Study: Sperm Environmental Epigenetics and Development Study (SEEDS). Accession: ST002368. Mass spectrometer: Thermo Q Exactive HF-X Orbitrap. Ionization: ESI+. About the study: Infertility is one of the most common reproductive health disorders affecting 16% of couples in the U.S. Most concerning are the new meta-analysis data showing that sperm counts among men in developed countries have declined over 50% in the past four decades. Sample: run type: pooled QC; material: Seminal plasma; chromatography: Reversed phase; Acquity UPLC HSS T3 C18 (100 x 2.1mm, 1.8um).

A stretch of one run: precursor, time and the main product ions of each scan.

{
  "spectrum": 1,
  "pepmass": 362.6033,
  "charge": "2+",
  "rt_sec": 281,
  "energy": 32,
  "peaks": [[70.0551,10],[84.0437,14],[84.0810,100],[85.0841,39],[85.7597,13],[86.0959,14],[110.0704,13],[129.1027,57],[130.0652,26],[130.1055,40],[132.1031,11],[159.0915,20],[231.0605,14],[263.1373,14],[287.0278,10],[302.8051,13],[353.5962,17],[473.0885,13]]
}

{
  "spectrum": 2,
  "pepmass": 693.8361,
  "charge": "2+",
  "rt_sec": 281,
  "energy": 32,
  "peaks": [[101.0710,5],[110.0715,15],[129.1023,7],[157.0968,4],[183.1496,4],[185.0928,4],[195.0883,4],[216.0980,3],[276.1563,7],[295.1393,4],[620.3106,7],[637.2956,17],[637.7939,6],[684.8364,5],[685.3295,4],[693.8377,100],[961.4463,4],[1176.5365,4]]
}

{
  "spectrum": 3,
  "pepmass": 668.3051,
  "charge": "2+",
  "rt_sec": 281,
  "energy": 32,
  "peaks": [[101.0710,31],[106.0495,24],[129.1020,45],[141.0657,39],[159.0765,39],[175.0726,17],[187.0724,30],[193.0824,61],[216.0979,35],[303.1301,16],[607.2664,15],[615.7869,23],[659.2909,22],[659.7855,20],[668.3089,100],[878.4213,18],[928.4095,33],[1143.5204,19]]
}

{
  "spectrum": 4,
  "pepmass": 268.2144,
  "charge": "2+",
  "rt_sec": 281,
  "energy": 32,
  "peaks": [[58.0653,27],[81.0700,100],[84.0808,37],[99.0806,78],[112.1121,81],[129.1386,20],[193.0177,29],[194.0207,92],[201.6592,37],[210.1726,34],[212.0306,23],[240.0263,41],[250.6955,27],[258.0359,31],[259.2092,28],[259.7029,33],[268.2144,81],[419.3386,25]]
}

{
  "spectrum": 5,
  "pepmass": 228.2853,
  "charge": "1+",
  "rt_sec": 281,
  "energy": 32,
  "peaks": [[69.0700,4],[70.0652,10],[86.0964,68],[116.0706,100]]
}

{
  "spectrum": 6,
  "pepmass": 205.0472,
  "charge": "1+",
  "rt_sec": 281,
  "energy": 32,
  "peaks": [[144.0791,13],[146.0608,55],[172.9861,17],[187.0018,9],[188.0702,100],[190.9970,38],[205.0477,68]]
}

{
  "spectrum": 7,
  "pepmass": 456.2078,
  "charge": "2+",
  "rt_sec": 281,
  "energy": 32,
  "peaks": [[72.0809,43],[84.0445,27],[84.0808,6],[101.0709,7],[102.0550,24],[118.0854,7],[129.1023,19],[239.1499,6],[240.1352,6],[267.0570,9],[355.1603,16],[391.6870,10],[397.6675,23],[406.6726,15],[435.2304,7],[447.2022,82],[447.7030,31],[456.2078,100]]
}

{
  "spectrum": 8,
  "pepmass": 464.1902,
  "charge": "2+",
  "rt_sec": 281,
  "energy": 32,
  "peaks": [[70.0653,29],[72.0808,61],[84.0447,26],[86.0963,37],[110.0712,19],[226.1022,19],[283.6170,16],[342.1550,30],[348.1355,19],[350.1321,16],[396.6487,17],[399.6666,25],[405.6510,43],[414.6554,35],[455.1848,75],[455.6839,34],[464.1901,100],[638.3083,15]]
}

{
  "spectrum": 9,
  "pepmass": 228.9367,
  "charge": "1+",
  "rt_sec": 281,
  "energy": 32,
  "peaks": [[70.0652,7],[86.0965,58],[116.0707,100]]
}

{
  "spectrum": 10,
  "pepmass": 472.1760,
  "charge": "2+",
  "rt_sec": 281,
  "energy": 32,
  "peaks": [[70.0288,23],[72.0809,100],[84.0445,32],[84.0808,45],[102.0553,17],[118.0870,19],[129.1023,58],[155.0817,16],[240.1338,22],[338.1141,13],[355.1581,19],[404.6327,21],[411.6542,13],[413.6360,20],[454.1637,48],[454.6648,22],[463.1716,72],[463.6697,28]]
}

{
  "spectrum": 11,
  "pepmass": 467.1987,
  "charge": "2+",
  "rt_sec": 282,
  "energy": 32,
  "peaks": [[72.0809,21],[84.0440,10],[110.0711,9],[129.1017,6],[267.0595,7],[337.1516,8],[417.1595,7],[417.6597,11],[426.1622,10],[435.1714,11],[448.1902,7],[457.6853,7],[458.1920,15],[458.6953,6],[467.1986,100],[568.2736,8],[667.3433,14],[911.4097,11]]
}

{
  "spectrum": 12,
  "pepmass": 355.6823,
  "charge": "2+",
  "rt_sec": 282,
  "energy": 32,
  "peaks": [[55.0545,6],[72.0809,100],[84.0445,19],[84.0810,7],[110.0717,4],[129.1021,26],[173.0553,4],[181.0606,11],[209.0566,4],[222.1251,6],[226.1185,8],[227.0662,5],[238.0827,4],[256.0934,4],[272.1234,5],[284.0881,12],[333.6877,5],[337.1509,11]]
}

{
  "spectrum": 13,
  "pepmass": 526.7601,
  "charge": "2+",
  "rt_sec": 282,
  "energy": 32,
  "peaks": [[84.0442,39],[84.0807,32],[86.0965,21],[110.0714,100],[116.0703,21],[129.1020,42],[136.0761,37],[158.0915,12],[229.1562,36],[280.0937,14],[284.0906,15],[301.1310,17],[337.1485,13],[355.1666,20],[356.1704,12],[413.1306,42],[504.7565,43],[505.2569,16]]
}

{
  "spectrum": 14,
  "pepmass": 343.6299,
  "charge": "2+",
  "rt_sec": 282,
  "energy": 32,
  "peaks": [[84.0803,14],[85.0281,15],[86.0964,25],[87.0552,25],[88.0393,11],[110.0706,12],[129.1013,7],[130.0652,9],[141.1017,6],[159.0914,6],[201.1235,100],[202.1284,6],[229.1172,22],[282.5930,5],[285.1115,5],[303.1208,6],[305.5968,11],[318.5477,6]]
}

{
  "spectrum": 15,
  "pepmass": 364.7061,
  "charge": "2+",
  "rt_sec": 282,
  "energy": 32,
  "peaks": [[51.1113,43],[70.0654,79],[72.0812,100],[84.0444,95],[84.0812,89],[86.0970,93],[110.0719,96],[110.3242,48],[116.0705,54],[129.1022,72],[136.0506,75],[147.6534,55],[205.0813,51],[209.0472,51],[251.1418,54]]
}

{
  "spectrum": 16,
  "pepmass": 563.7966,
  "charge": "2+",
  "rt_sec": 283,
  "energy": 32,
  "peaks": [[84.0445,68],[84.0809,77],[86.0964,14],[87.0553,16],[101.0710,17],[106.0500,72],[110.0715,62],[129.1024,95],[141.1024,21],[185.0918,23],[199.0714,16],[212.1028,16],[217.0814,23],[240.1358,15],[260.1242,100],[563.7967,100],[678.3281,26],[867.4697,33]]
}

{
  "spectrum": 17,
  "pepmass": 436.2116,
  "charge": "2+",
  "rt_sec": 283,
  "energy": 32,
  "peaks": [[72.0809,100],[84.0444,23],[84.0808,22],[101.0711,10],[110.0718,10],[118.0864,27],[129.1023,61],[226.1184,10],[239.1498,13],[240.1353,18],[284.0886,10],[337.1483,30],[355.1617,64],[361.2068,22],[383.1556,12],[472.2460,14],[489.2679,11],[754.3309,13]]
}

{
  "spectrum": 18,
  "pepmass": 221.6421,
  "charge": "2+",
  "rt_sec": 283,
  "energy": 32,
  "peaks": [[70.0653,66],[84.9599,24],[86.0966,28],[90.9770,10],[104.1072,11],[116.0709,100],[116.9633,8],[132.0826,10],[138.0671,11],[155.0812,10],[161.0127,8],[161.9611,16],[197.1038,89],[214.1297,75],[229.1549,8],[299.2202,25],[302.7899,8],[327.2161,10]]
}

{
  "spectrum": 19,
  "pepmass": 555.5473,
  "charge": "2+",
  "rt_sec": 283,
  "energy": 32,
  "peaks": [[84.0444,61],[84.0809,23],[86.0965,37],[88.0390,9],[101.0712,22],[102.0550,11],[110.0714,100],[129.1022,31],[130.0499,35],[136.0745,17],[147.0766,32],[158.0922,10],[201.1232,63],[653.3415,11],[658.6823,13],[691.7057,17],[692.0352,14],[692.3690,11]]
}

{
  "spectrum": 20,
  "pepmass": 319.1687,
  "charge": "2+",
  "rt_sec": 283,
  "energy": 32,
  "peaks": [[70.0653,7],[72.0814,6],[84.0450,4],[86.0968,14],[110.0716,12],[120.0809,100],[121.0860,4],[156.0768,4],[175.1202,13],[176.1089,12],[218.8703,7],[220.8878,4],[221.1292,10],[274.1874,40],[291.1311,6],[389.2110,18],[400.7370,4],[490.2654,11]]
}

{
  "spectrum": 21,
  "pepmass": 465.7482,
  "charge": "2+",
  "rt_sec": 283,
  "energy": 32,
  "peaks": [[72.0808,36],[84.0443,67],[84.0808,42],[86.0964,100],[88.0394,21],[102.0556,21],[110.0719,21],[129.1024,56],[130.0500,42],[147.0772,35],[201.1235,81],[241.0829,20],[259.0944,20],[459.2251,22],[459.5537,37],[459.8923,25],[460.2452,40],[583.2928,29]]
}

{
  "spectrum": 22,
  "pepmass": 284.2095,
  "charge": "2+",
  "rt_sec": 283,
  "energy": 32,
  "peaks": [[58.0652,19],[81.0701,19],[84.0452,19],[84.0809,25],[110.0718,59],[112.1126,54],[209.9948,34],[230.1300,26],[232.6266,38],[237.9876,23],[256.9958,18],[258.1228,19],[266.2014,18],[266.6964,23],[275.2066,44],[284.2111,100],[286.0091,66],[302.0589,18]]
}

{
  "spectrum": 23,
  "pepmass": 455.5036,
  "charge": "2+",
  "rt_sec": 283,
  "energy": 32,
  "peaks": [[70.0649,27],[72.0806,45],[84.0442,36],[84.0804,43],[86.0961,55],[88.0387,21],[102.0550,18],[110.0714,100],[129.1024,54],[156.0774,18],[158.0925,16],[201.1231,66],[397.6648,19],[447.2038,71],[530.9656,34],[531.2988,32],[557.9644,17],[882.9434,16]]
}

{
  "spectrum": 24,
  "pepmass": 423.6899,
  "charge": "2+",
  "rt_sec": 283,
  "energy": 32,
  "peaks": [[63.2598,17],[65.7677,16],[70.0655,20],[72.0806,42],[76.2893,16],[84.0446,23],[84.0808,51],[86.0966,55],[101.6276,18],[110.0723,100],[129.1020,85],[186.1226,24],[195.0881,78],[201.1219,42],[224.9185,22],[308.1717,37],[324.0801,68],[818.3385,20]]
}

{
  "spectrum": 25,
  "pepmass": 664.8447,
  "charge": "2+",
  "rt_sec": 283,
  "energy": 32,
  "peaks": [[110.0715,69],[129.1031,31],[138.0542,11],[163.0708,9],[166.0620,26],[201.1257,14],[204.0907,10],[220.1091,16],[237.1342,43],[397.4969,8],[566.3124,9],[615.3181,16],[647.3235,8],[655.3257,12],[664.8464,100],[1077.9547,9],[1092.5579,11],[1158.5945,8]]
}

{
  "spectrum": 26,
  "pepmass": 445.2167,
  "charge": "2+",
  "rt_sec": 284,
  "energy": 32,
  "peaks": [[72.0808,100],[84.0448,32],[84.0811,25],[101.0697,14],[102.0557,21],[118.0855,13],[129.1023,78],[181.0618,14],[194.1598,11],[226.1236,13],[240.1356,29],[284.0906,15],[311.6517,14],[337.1517,24],[355.1612,60],[361.2107,26],[381.6456,12],[443.5097,15]]
}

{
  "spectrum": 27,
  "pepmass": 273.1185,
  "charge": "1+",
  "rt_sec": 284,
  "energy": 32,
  "peaks": [[62.9818,1],[77.9687,1],[158.0196,1],[160.0340,2],[202.9115,2],[216.0479,5],[230.9100,1],[255.1070,1],[258.9002,2],[273.1184,100]]
}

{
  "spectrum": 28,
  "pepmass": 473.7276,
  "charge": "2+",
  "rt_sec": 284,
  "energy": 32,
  "peaks": [[72.0808,61],[84.0444,24],[84.0808,17],[101.0711,13],[102.0551,35],[118.0863,17],[124.0395,20],[129.1022,52],[141.0659,73],[159.0765,100],[187.0717,62],[226.1186,13],[239.1506,20],[240.1334,24],[355.1599,15],[361.2072,23],[380.6953,21],[760.3818,28]]
}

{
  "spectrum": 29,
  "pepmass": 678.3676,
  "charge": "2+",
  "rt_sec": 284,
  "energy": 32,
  "peaks": [[110.0714,18],[129.1024,17],[130.0497,5],[147.0766,6],[201.1235,20],[229.1183,7],[234.1082,6],[266.1617,6],[343.1609,8],[414.1982,7],[561.8221,4],[564.3082,5],[605.3350,4],[669.3648,4],[669.8586,6],[678.3683,100],[692.3999,3],[829.4445,5]]
}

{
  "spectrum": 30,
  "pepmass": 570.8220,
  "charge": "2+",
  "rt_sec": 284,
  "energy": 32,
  "peaks": [[84.0809,12],[86.0965,15],[87.0556,6],[110.0715,30],[129.1024,18],[130.0863,6],[147.1133,7],[201.1236,44],[229.1185,9],[248.1576,6],[266.1619,8],[343.1606,7],[349.2078,5],[414.1977,5],[561.8170,8],[562.3144,8],[570.8229,100],[614.3648,6]]
}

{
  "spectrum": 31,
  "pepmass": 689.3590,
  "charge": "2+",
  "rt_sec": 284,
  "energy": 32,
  "peaks": [[110.0715,15],[128.1073,5],[129.1024,12],[173.1284,9],[183.1133,11],[195.0868,4],[201.1236,22],[296.1983,10],[584.6010,14],[584.9298,11],[585.2605,6],[622.2971,5],[622.6285,5],[689.3598,100],[851.4373,5],[876.3945,35],[876.8943,31],[877.3938,15]]
}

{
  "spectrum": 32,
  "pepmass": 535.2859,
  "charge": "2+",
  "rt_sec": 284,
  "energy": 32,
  "peaks": [[84.0809,26],[86.0964,9],[98.0962,6],[110.0711,5],[112.1122,19],[129.1026,32],[129.1378,14],[203.1028,100],[204.1047,6],[240.1350,10],[407.2905,12],[420.2410,6],[461.3352,6],[468.7708,5],[517.4103,10],[754.3859,5],[867.4682,27],[868.4675,10]]
}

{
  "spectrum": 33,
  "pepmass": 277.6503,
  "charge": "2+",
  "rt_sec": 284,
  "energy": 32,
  "peaks": [[56.0500,18],[70.0647,11],[74.0600,78],[84.0447,46],[85.0283,10],[110.0714,100],[116.0706,34],[120.0810,91],[157.1521,25],[161.0920,16],[166.0865,83],[231.1131,60],[235.1178,13],[251.1511,19],[253.1283,11],[320.1729,14],[338.1791,27],[453.2370,21]]
}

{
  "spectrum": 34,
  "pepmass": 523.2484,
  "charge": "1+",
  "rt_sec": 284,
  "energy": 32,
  "peaks": [[70.0651,4],[84.0805,4],[110.0713,7],[129.1021,3],[273.1183,100],[523.2483,39]]
}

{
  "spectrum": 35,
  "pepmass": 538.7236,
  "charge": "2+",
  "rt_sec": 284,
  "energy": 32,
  "peaks": [[84.0442,32],[84.0809,18],[87.0552,32],[101.0709,24],[110.0712,25],[112.1122,22],[129.1390,18],[130.0656,47],[132.0768,22],[133.0610,100],[159.0919,15],[186.0879,23],[226.0806,28],[227.0662,28],[243.1086,34],[244.0932,33],[301.1143,20],[410.3064,15]]
}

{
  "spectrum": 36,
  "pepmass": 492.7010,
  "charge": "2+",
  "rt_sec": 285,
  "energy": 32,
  "peaks": [[72.0809,25],[84.0444,10],[102.0550,11],[129.1026,10],[141.0658,16],[159.0765,18],[187.0726,11],[226.1034,10],[283.6154,10],[342.1555,19],[350.1333,11],[376.6517,10],[399.6688,20],[434.1610,12],[443.1665,37],[443.6682,12],[492.7014,100],[645.8162,12]]
}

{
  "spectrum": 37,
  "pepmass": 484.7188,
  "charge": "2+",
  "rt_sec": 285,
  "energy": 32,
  "peaks": [[72.0808,17],[84.0443,10],[84.0811,7],[102.0550,15],[124.0389,9],[129.1023,13],[141.0661,26],[159.0766,29],[187.0723,14],[324.0802,14],[324.1656,6],[391.6881,14],[426.1767,7],[435.1826,19],[484.7186,100],[568.2654,6],[667.3410,7],[782.3669,15]]
}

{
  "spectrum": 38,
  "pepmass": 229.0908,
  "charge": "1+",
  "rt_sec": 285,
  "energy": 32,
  "peaks": [[70.0653,7],[86.0965,56],[116.0707,100]]
}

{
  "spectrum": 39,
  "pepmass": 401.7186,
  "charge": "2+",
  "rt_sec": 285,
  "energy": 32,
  "peaks": [[72.0809,55],[84.0445,47],[84.0809,19],[86.0965,100],[102.0551,25],[129.1024,63],[130.0855,15],[147.1130,30],[185.1651,22],[195.0771,18],[226.1190,19],[231.0983,19],[241.0822,20],[261.1557,30],[332.1931,86],[354.1656,23],[431.2616,39],[544.3463,20]]
}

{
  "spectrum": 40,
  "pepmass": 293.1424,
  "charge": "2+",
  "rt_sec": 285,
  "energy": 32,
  "peaks": [[70.0652,29],[84.0442,25],[110.0715,85],[120.0808,100],[166.0613,20],[186.0912,23],[207.1242,18],[213.0977,61],[223.0818,26],[230.1288,26],[231.1124,97],[232.6238,53],[235.1204,33],[246.6205,13],[258.1241,16],[284.1373,57],[284.6346,24],[310.1515,48]]
}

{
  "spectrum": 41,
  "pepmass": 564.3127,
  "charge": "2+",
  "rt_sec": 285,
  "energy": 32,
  "peaks": [[84.0442,18],[84.0809,32],[86.0967,24],[101.0714,7],[106.0496,10],[110.0715,58],[129.1024,48],[130.0504,10],[141.0657,6],[147.0760,13],[158.0937,10],[186.0890,14],[234.1081,9],[260.1207,10],[299.1722,6],[555.7991,10],[556.2988,6],[564.3118,100]]
}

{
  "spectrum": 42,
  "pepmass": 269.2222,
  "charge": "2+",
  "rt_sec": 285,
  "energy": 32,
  "peaks": [[58.0655,19],[81.0700,56],[84.0809,26],[98.0970,12],[99.0806,44],[112.1122,49],[129.1386,12],[182.0576,17],[202.6684,15],[210.0528,42],[211.1801,12],[251.7041,17],[260.2162,14],[260.7095,53],[261.2116,14],[269.2222,100],[409.3098,12],[421.3492,12]]
}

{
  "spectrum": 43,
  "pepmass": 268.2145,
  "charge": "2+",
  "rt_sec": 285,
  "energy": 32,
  "peaks": [[58.0655,18],[81.0700,100],[84.0808,32],[98.0964,18],[99.0805,82],[112.1122,66],[129.1390,19],[201.6595,36],[210.0519,16],[210.1736,30],[219.1391,16],[250.6975,11],[259.2107,18],[259.7035,26],[268.2143,82],[291.2061,21],[345.2540,9],[419.3374,26]]
}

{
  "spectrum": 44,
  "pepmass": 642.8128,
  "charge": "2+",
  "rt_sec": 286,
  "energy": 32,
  "peaks": [[110.0714,56],[127.0872,9],[141.1021,12],[169.0975,12],[186.1238,56],[201.1242,5],[214.1186,22],[229.1169,6],[536.2609,6],[546.7761,8],[590.2906,8],[633.8088,11],[634.3086,10],[642.8117,100],[843.4052,6],[955.4730,8],[972.4470,8],[1071.5055,15]]
}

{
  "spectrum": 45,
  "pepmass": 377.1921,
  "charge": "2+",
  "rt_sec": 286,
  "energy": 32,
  "peaks": [[84.0441,72],[84.0811,46],[86.0968,41],[88.0394,24],[110.0708,29],[129.1022,72],[130.0494,100],[132.1028,33],[133.1053,22],[136.0766,67],[147.0773,86],[202.1269,31],[226.1202,27],[245.0762,43],[246.0814,39],[247.1295,39],[248.1319,64],[513.1945,18]]
}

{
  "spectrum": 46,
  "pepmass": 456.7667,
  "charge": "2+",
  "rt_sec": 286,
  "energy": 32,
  "peaks": [[70.0651,7],[84.0810,18],[86.0965,40],[87.0551,6],[110.0715,41],[116.0707,64],[129.1024,26],[130.0866,7],[141.0655,8],[147.1124,8],[158.0923,21],[186.0881,16],[229.1549,100],[248.1579,6],[404.7365,7],[448.2561,15],[456.7671,65],[614.3697,9]]
}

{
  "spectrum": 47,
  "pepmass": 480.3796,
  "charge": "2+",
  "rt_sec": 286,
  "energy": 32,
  "peaks": [[84.0446,19],[84.0809,59],[88.0395,51],[104.0531,37],[106.0501,21],[110.0715,100],[129.1024,75],[133.0610,56],[167.0930,16],[195.0875,28],[244.0930,21],[251.1372,19],[252.1398,19],[436.5328,21],[445.5337,17],[474.5470,16],[474.8778,17],[480.3794,67]]
}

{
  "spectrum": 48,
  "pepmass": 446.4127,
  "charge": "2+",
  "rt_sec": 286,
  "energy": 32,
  "peaks": [[70.0653,86],[72.0809,100],[84.0445,70],[84.0811,36],[86.0965,56],[88.0391,12],[101.0712,23],[102.0557,13],[104.0528,10],[110.0715,72],[129.1027,59],[181.0597,12],[183.1140,10],[187.1446,37],[201.1237,16],[296.1989,11],[355.1594,19],[356.1687,17]]
}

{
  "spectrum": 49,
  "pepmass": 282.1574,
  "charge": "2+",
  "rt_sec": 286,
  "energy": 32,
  "peaks": [[81.0695,7],[110.0710,23],[199.1166,8],[227.1446,9],[241.1434,26],[241.6430,8],[250.1508,45],[250.6472,14],[253.8807,10],[259.1539,61],[259.6552,16],[267.9988,11],[273.1507,24],[282.1568,61],[284.0312,19],[285.0105,22],[300.0632,100],[301.0626,10]]
}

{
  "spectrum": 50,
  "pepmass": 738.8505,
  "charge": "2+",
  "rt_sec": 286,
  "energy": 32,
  "peaks": [[102.0552,6],[129.1023,10],[241.0808,5],[259.0922,4],[355.1640,6],[477.2429,4],[552.2930,8],[576.3101,8],[609.8091,10],[665.3284,4],[674.3289,21],[674.8317,7],[691.3386,7],[729.8487,16],[730.3372,8],[738.8527,100],[819.4346,5],[947.4875,4]]
}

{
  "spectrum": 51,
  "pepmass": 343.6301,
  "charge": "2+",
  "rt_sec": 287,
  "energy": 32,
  "peaks": [[70.0287,11],[70.0655,8],[86.0962,22],[87.0554,30],[88.0395,19],[99.0080,8],[110.0714,35],[130.0658,18],[156.0764,10],[159.0916,12],[185.0559,9],[201.1234,100],[229.1151,24],[253.0942,12],[283.6033,10],[305.5995,22],[306.1001,10],[457.1780,8]]
}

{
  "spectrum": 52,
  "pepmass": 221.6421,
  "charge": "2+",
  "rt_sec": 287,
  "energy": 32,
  "peaks": [[70.0651,61],[84.9599,9],[86.0969,26],[104.1068,15],[105.9332,8],[116.0705,100],[155.0829,7],[161.9621,9],[163.0401,8],[197.1039,80],[214.1302,75],[299.2191,15],[327.2188,10],[400.8135,7]]
}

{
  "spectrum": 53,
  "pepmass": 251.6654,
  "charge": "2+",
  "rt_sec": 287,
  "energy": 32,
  "peaks": [[84.0444,14],[84.0809,35],[86.0964,100],[102.0554,4],[129.0663,12],[129.1021,23],[130.0865,61],[130.1077,4],[138.0285,4],[138.0526,94],[139.0568,6],[147.1130,56],[154.0840,51],[155.0861,4],[197.1287,33],[198.1326,4],[215.1394,5],[260.1970,13]]
}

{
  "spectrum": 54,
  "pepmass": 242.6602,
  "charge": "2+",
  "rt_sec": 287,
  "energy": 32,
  "peaks": [[84.0444,11],[84.0809,57],[86.0965,100],[87.0998,4],[129.0668,11],[129.1022,17],[130.0865,63],[147.1130,47],[148.1166,3],[156.0480,5],[183.9125,13],[193.1309,3],[197.1288,26],[201.9236,4],[227.9393,5],[229.0011,6],[260.1981,7],[274.1868,4]]
}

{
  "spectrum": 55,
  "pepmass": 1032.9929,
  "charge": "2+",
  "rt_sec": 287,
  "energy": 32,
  "peaks": [[173.1285,4],[183.1131,4],[195.0873,4],[201.1234,5],[296.2007,2],[428.1773,4],[758.3518,3],[814.8689,2],[815.3687,2],[876.3887,10],[876.8875,8],[877.3871,2],[980.4616,2],[1023.9781,3],[1024.4775,4],[1024.9799,2],[1032.9828,100],[1751.7361,3]]
}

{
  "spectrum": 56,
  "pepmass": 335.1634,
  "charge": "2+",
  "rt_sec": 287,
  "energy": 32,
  "peaks": [[60.0445,11],[70.0652,30],[72.0446,19],[74.0600,48],[86.0964,16],[110.0714,100],[118.0503,42],[159.0773,12],[160.0602,16],[166.0612,12],[187.0712,13],[187.1074,75],[205.0821,31],[251.1499,47],[262.6455,16],[324.1695,25],[338.1819,18],[437.2451,17]]
}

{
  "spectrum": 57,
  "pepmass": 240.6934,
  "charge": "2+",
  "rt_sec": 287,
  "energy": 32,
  "peaks": [[72.0807,42],[84.0810,26],[112.1124,13],[129.1025,81],[165.1332,28],[181.9180,13],[211.0289,13],[213.6622,61],[214.1690,52],[222.6686,100],[223.1754,48],[226.0468,26],[227.0213,64],[229.0011,54],[231.1824,23],[231.6790,12],[243.0175,25],[409.3063,28]]
}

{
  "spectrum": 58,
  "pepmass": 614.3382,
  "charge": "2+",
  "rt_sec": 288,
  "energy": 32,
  "peaks": [[86.0967,11],[101.0705,3],[110.0715,37],[129.1024,29],[158.0916,3],[201.1233,24],[229.1201,5],[230.1522,3],[266.1628,5],[343.1594,8],[414.2031,6],[556.8219,4],[561.8192,12],[562.3214,4],[564.3372,4],[605.3351,5],[605.8188,4],[614.3348,100]]
}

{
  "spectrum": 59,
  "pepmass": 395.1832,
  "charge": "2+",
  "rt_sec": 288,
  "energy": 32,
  "peaks": [[69.0702,11],[70.0652,7],[72.0806,21],[84.0443,29],[84.0808,37],[86.0966,100],[101.0710,10],[102.0547,10],[110.0711,40],[129.1020,42],[130.0485,8],[136.0759,20],[201.1234,11],[302.8095,10],[377.2059,11],[389.8603,8],[527.2303,8],[536.2430,9]]
}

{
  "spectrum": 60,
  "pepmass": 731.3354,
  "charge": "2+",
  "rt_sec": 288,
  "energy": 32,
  "peaks": [[110.0715,44],[129.1024,12],[136.0766,4],[147.0770,6],[228.1152,5],[234.1086,8],[239.1522,4],[273.1350,16],[301.1289,19],[340.1396,4],[565.2561,6],[614.7852,6],[615.2793,4],[722.3243,5],[722.8306,5],[731.3373,100],[758.3117,3],[1161.5322,4]]
}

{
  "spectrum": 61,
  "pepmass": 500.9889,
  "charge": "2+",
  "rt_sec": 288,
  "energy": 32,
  "peaks": [[70.0650,13],[72.0808,9],[84.0443,14],[84.0806,23],[86.0964,11],[102.0548,5],[110.0716,37],[129.1024,49],[130.0498,6],[147.0764,5],[158.0925,5],[186.1244,6],[240.1339,11],[273.1181,100],[335.2116,5],[353.2171,5],[491.7635,7],[494.5477,5]]
}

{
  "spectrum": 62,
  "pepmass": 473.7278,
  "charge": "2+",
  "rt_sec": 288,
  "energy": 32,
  "peaks": [[70.0654,17],[72.0809,67],[84.0443,34],[84.0808,35],[101.0712,22],[102.0551,42],[110.0718,27],[118.0871,22],[124.0402,20],[129.1024,77],[141.0662,79],[159.0765,100],[187.0721,68],[239.1512,24],[240.1338,24],[361.2079,24],[473.7298,18],[760.3851,34]]
}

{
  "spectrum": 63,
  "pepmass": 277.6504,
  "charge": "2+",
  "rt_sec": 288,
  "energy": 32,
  "peaks": [[56.0499,6],[74.0601,35],[84.0441,8],[86.0967,17],[110.0715,42],[116.0707,13],[120.0809,100],[121.0844,7],[130.0660,6],[161.0935,7],[218.0837,5],[231.1127,13],[251.1516,10],[253.1301,5],[263.6064,6],[320.1723,7],[338.1814,13],[453.2458,9]]
}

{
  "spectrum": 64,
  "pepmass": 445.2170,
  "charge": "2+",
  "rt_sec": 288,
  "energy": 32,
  "peaks": [[72.0810,22],[84.0445,19],[84.0809,76],[86.0966,14],[101.1073,6],[102.0552,6],[110.0716,13],[129.1024,100],[130.0503,9],[130.1053,8],[147.0770,10],[186.1234,14],[197.1649,6],[201.1243,8],[234.1080,7],[355.1583,10],[436.2499,9],[647.3314,9]]
}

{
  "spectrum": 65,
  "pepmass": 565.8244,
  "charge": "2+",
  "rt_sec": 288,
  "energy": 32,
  "peaks": [[84.0808,29],[86.0965,27],[129.1023,100],[130.0498,9],[147.0767,10],[186.1241,17],[215.1389,12],[234.1082,11],[240.1345,13],[243.1336,7],[419.2266,10],[444.7600,17],[445.2597,7],[484.3150,8],[548.2668,12],[565.8245,100],[647.3371,15],[760.4177,9]]
}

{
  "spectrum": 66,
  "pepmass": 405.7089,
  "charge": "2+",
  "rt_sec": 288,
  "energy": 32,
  "peaks": [[84.0808,33],[86.0965,49],[87.0552,20],[95.0607,10],[110.0715,70],[112.1118,12],[129.1023,42],[136.0872,38],[156.0771,21],[164.0819,23],[227.1391,29],[292.1424,18],[309.6575,15],[318.6633,11],[327.1681,18],[375.2021,15],[383.7132,100],[384.2162,30]]
}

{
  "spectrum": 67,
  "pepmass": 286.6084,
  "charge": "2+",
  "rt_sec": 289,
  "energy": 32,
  "peaks": [[88.0394,15],[110.0714,52],[130.0653,100],[146.0604,9],[159.0917,20],[170.0600,19],[188.0707,47],[206.0925,32],[225.0983,13],[233.5954,10],[235.0825,9],[236.0663,11],[246.0878,18],[253.0930,43],[254.6003,15],[255.0951,12],[263.6058,49],[264.1075,12]]
}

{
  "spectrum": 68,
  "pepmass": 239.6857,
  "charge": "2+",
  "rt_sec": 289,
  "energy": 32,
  "peaks": [[58.0655,16],[84.0815,9],[112.1125,7],[129.1023,27],[157.1177,8],[166.1233,11],[199.1463,9],[213.1619,55],[213.6640,16],[222.1673,100],[222.6685,21],[224.9663,8],[225.0426,34],[226.0475,6],[227.0224,13],[230.6807,26],[231.1802,10],[421.3048,8]]
}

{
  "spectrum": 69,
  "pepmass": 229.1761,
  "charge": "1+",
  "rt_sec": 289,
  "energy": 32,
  "peaks": [[70.0653,8],[86.0965,56],[116.0707,100]]
}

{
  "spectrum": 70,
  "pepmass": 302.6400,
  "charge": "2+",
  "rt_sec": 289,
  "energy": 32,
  "peaks": [[72.0809,26],[85.0288,67],[88.0397,17],[90.0549,57],[95.0853,15],[110.0718,66],[136.0759,40],[166.0611,20],[205.0822,16],[209.1406,14],[225.1149,14],[270.6334,16],[273.1328,19],[284.1048,27],[301.1283,100],[352.1619,16],[400.1958,19],[515.2234,28]]
}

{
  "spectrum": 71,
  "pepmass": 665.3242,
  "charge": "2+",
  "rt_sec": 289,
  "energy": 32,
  "peaks": [[101.0712,5],[129.1024,9],[209.0554,3],[227.0658,8],[239.1521,3],[240.1344,3],[284.0868,6],[337.1518,3],[355.1623,8],[383.1581,4],[477.2420,5],[576.3110,7],[656.8172,2],[665.3239,100],[691.3373,8],[692.3368,2],[819.4362,6],[947.4863,4]]
}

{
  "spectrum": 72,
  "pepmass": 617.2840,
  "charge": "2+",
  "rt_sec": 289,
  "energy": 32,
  "peaks": [[101.0709,21],[102.0552,62],[129.1025,36],[130.0502,80],[147.0767,90],[217.0821,18],[234.1086,72],[240.1363,16],[241.0832,15],[259.0928,50],[355.1612,32],[552.7620,32],[553.2654,15],[576.3008,15],[617.2887,100],[704.3560,18],[975.4850,23],[1000.4786,16]]
}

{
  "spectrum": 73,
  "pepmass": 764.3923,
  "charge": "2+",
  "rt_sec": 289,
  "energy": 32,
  "peaks": [[110.0715,20],[130.0499,17],[147.0766,34],[166.0614,16],[209.1387,7],[218.1128,7],[220.1083,12],[237.1345,33],[294.1550,11],[362.1653,10],[682.3530,6],[691.3623,15],[691.8569,6],[746.8844,7],[755.8823,7],[764.3937,100],[1166.6298,7],[1291.6520,8]]
}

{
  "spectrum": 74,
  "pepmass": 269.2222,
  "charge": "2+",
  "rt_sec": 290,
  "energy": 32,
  "peaks": [[58.0654,10],[81.0700,39],[84.0809,13],[98.0966,7],[99.0804,27],[112.1124,31],[129.1392,9],[182.0583,46],[202.6675,8],[210.0528,100],[211.1796,8],[221.1544,6],[251.7040,11],[260.2160,11],[260.7115,15],[269.2230,39],[293.2239,6],[421.3541,10]]
}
